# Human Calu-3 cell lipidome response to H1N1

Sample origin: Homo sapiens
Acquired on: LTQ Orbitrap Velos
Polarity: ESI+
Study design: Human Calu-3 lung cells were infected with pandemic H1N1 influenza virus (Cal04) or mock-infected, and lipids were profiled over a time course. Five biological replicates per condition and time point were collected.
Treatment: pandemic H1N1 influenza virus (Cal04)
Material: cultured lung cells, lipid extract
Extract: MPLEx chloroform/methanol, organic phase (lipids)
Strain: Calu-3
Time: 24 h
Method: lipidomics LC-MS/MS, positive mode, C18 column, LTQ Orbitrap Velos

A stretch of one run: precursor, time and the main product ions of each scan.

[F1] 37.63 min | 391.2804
peakList <- data.frame(m_z = c(148.992, 250.993, 260.839, 279.064, 315.281, 330.980, 341.260, 347.184, 355.115, 372.984),
  rel = c(431, 77, 201, 999, 66, 132, 74, 81, 103, 264))

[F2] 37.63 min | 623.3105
peakList <- data.frame(m_z = c(147.115, 148.118, 244.994, 377.087, 378.091, 379.092, 433.149, 434.152, 435.155, 623.309),
  rel = c(20, 11, 17, 9, 16, 12, 41, 115, 114, 999))

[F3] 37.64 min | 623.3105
peakList <- data.frame(m_z = c(271.178, 272.227, 335.165, 336.137, 434.181, 435.138, 510.197, 511.179, 566.240, 567.288),
  rel = c(66, 78, 70, 109, 140, 172, 160, 326, 277, 999))

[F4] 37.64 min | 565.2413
peakList <- data.frame(m_z = c(159.079, 215.140, 223.049, 271.203, 279.111, 335.173, 377.087, 453.118, 509.179, 565.241),
  rel = c(148, 378, 771, 496, 698, 249, 145, 606, 999, 430))

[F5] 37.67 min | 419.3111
peakList <- data.frame(m_z = c(127.125, 134.964, 237.263, 275.150, 293.283, 307.300, 359.034, 377.295, 383.354, 401.268),
  rel = c(465, 69, 89, 999, 83, 86, 76, 204, 108, 170))

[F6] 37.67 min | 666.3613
peakList <- data.frame(m_z = c(215.140, 223.049, 271.202, 279.111, 335.173, 433.149, 453.117, 509.179, 565.241, 621.302),
  rel = c(73, 223, 118, 236, 86, 310, 265, 531, 58, 999))

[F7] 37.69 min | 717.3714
peakList <- data.frame(m_z = c(115.074, 161.095, 163.110, 177.088, 179.104, 184.071, 185.074, 217.156, 219.171, 482.186),
  rel = c(78, 52, 133, 86, 46, 870, 66, 251, 999, 75))

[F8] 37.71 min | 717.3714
peakList <- data.frame(m_z = c(184.089, 482.353, 503.608, 505.270, 615.392, 656.534, 673.091, 692.281, 699.201, 700.485),
  rel = c(207, 198, 138, 128, 134, 203, 108, 99, 999, 133))

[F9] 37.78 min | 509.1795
peakList <- data.frame(m_z = c(143.084, 159.079, 175.013, 223.049, 241.060, 279.111, 297.122, 397.056, 453.118, 509.179),
  rel = c(25, 23, 38, 999, 150, 252, 120, 173, 488, 377))

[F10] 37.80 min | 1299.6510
peakList <- data.frame(m_z = c(521.680, 608.500, 678.400, 701.621, 760.807, 943.823, 1015.589, 1243.586, 1264.640, 1281.990),
  rel = c(420, 264, 219, 638, 412, 347, 331, 999, 279, 377))

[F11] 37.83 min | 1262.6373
peakList <- data.frame(m_z = c(363.101, 751.057, 775.038, 834.633, 951.487, 952.329, 1057.491, 1177.182, 1178.359, 1247.274),
  rel = c(85, 168, 205, 83, 999, 309, 420, 213, 89, 221))

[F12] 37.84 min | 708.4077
peakList <- data.frame(m_z = c(232.259, 233.093, 241.175, 430.925, 535.540, 621.234, 622.533, 633.294, 695.133, 699.001),
  rel = c(287, 377, 302, 244, 446, 999, 275, 332, 314, 312))

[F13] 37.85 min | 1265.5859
peakList <- data.frame(m_z = c(643.349, 644.335, 645.327),
  rel = c(567, 999, 556))

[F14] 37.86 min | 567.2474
peakList <- data.frame(m_z = c(216.144, 223.049, 224.053, 279.111, 377.087, 378.090, 379.093, 455.122, 511.184, 567.247),
  rel = c(67, 115, 97, 69, 80, 183, 166, 101, 280, 999))

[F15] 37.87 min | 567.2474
peakList <- data.frame(m_z = c(272.175, 273.235, 335.288, 336.229, 337.239, 378.191, 379.180, 455.126, 510.171, 511.225),
  rel = c(50, 58, 127, 78, 161, 79, 73, 80, 429, 999))

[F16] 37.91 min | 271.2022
peakList <- data.frame(m_z = c(121.061, 159.115, 187.181, 213.015, 215.103, 243.210),
  rel = c(46, 574, 191, 98, 999, 50))

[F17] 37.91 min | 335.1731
peakList <- data.frame(m_z = c(213.060, 215.130, 223.058, 243.171, 271.296, 277.087, 279.043, 279.895, 281.007, 304.964),
  rel = c(86, 94, 146, 470, 347, 126, 999, 59, 113, 80))

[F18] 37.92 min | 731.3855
peakList <- data.frame(m_z = c(111.054, 111.090, 182.999, 184.071, 185.074, 239.796, 544.866, 589.374, 619.248, 643.282),
  rel = c(65, 106, 31, 999, 65, 27, 28, 29, 26, 135))

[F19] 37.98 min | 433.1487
peakList <- data.frame(m_z = c(98.983, 147.115, 163.014, 215.141, 223.049, 244.995, 279.111, 321.025, 377.088, 433.149),
  rel = c(56, 266, 36, 47, 74, 418, 49, 148, 204, 999))

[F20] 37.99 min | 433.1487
peakList <- data.frame(m_z = c(151.049, 158.977, 215.150, 223.057, 227.005, 244.981, 279.045, 321.115, 376.999, 378.172),
  rel = c(30, 28, 79, 87, 49, 221, 259, 484, 999, 35))

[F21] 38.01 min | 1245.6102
peakList <- data.frame(m_z = c(235.192, 751.631, 892.836, 919.734, 1177.994, 1227.536),
  rel = c(60, 105, 72, 276, 50, 999))

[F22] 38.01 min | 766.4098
peakList <- data.frame(m_z = c(124.997, 128.105, 146.116, 159.091, 184.071, 433.147, 566.232, 566.657, 594.010, 683.224),
  rel = c(22, 999, 449, 21, 630, 20, 20, 21, 22, 36))

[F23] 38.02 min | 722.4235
peakList <- data.frame(m_z = c(100.111, 101.114, 102.090, 102.127, 184.071, 185.075, 186.074, 623.312),
  rel = c(491, 152, 256, 141, 999, 114, 21, 31))

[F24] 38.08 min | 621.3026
peakList <- data.frame(m_z = c(215.140, 223.049, 271.202, 279.111, 335.173, 433.149, 453.118, 509.179, 565.240, 621.302),
  rel = c(108, 144, 198, 209, 115, 264, 165, 362, 44, 999))

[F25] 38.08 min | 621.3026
peakList <- data.frame(m_z = c(215.115, 241.212, 271.204, 279.101, 335.201, 433.173, 453.138, 509.236, 564.611, 565.290),
  rel = c(42, 75, 132, 58, 190, 109, 45, 424, 34, 999))

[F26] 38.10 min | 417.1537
peakList <- data.frame(m_z = c(147.019, 147.115, 165.029, 215.140, 223.049, 229.000, 279.111, 305.030, 361.092, 417.154),
  rel = c(81, 223, 72, 50, 61, 285, 47, 70, 140, 999))

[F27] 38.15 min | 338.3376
peakList <- data.frame(m_z = c(71.027, 149.195, 268.238, 282.763, 303.371, 321.318),
  rel = c(29, 53, 79, 69, 340, 999))

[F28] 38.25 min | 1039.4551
peakList <- data.frame(m_z = c(418.059, 708.673, 783.365, 904.389, 954.306, 978.693, 980.984, 983.587, 1021.003, 1021.643),
  rel = c(506, 697, 375, 681, 999, 479, 919, 758, 489, 593))

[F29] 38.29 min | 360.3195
peakList <- data.frame(m_z = c(147.096, 159.132, 223.053, 224.996, 229.104, 266.811, 279.256, 304.980, 331.103, 351.130),
  rel = c(169, 80, 73, 31, 64, 28, 84, 999, 42, 54))

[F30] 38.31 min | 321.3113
peakList <- data.frame(m_z = c(95.085, 97.100, 109.100, 111.116, 121.100, 123.115, 135.115, 223.049, 303.301, 321.311),
  rel = c(193, 218, 169, 126, 84, 99, 104, 130, 236, 999))
